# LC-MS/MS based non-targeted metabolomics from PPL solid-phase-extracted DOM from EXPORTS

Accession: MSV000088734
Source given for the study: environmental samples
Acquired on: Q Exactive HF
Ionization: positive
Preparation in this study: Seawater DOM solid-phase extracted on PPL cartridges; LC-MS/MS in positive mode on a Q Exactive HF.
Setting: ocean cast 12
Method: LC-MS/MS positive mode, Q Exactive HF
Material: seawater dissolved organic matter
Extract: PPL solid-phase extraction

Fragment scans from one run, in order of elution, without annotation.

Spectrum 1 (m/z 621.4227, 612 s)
185.1595 11
183.1624 46
147.1862 8
74.0970 100

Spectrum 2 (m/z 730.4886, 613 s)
633.8459 4
620.4163 5
403.2888 5
292.2262 6
270.2188 4
185.1590 19
183.1624 81
147.1855 8
74.0970 100
59.0834 4

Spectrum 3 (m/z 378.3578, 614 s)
303.3257 5
242.9907 15
153.9313 4
74.0971 100
57.0706 13

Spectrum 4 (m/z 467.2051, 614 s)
467.2041 100
355.0803 83
311.0899 45
242.9549 32
220.1100 16
198.9650 79
137.0179 7
80.9484 10
75.1003 12
74.0970 66
62.9825 30
57.0706 8

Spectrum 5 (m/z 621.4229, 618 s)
221.1899 5
185.1588 13
183.1624 47
147.1860 6
74.0970 100

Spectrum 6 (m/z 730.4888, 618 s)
292.2291 5
220.0323 5
185.1595 16
183.1624 82
147.1855 12
74.0971 100

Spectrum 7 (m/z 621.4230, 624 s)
621.4266 4
217.8124 5
185.1596 11
183.1625 48
147.1852 9
74.0971 100

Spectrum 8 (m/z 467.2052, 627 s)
467.2052 97
443.4819 6
384.7302 5
355.0801 69
311.0913 53
303.3250 7
293.8141 5
242.9544 43
217.8906 10
217.8652 18
210.9747 6
198.9650 100
80.9482 8
74.0969 10
62.9825 35
55.9893 6

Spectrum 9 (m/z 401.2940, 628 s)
219.1294 4
183.1628 11
74.0971 100

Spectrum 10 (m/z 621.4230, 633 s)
185.1593 12
183.1624 45
147.1857 8
74.0971 100

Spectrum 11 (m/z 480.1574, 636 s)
303.3260 8
293.2556 4
217.0291 28
89.0606 5
80.9483 13
74.0970 100
57.0706 13

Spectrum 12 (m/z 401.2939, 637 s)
345.0483 5
183.1626 14
74.0971 100
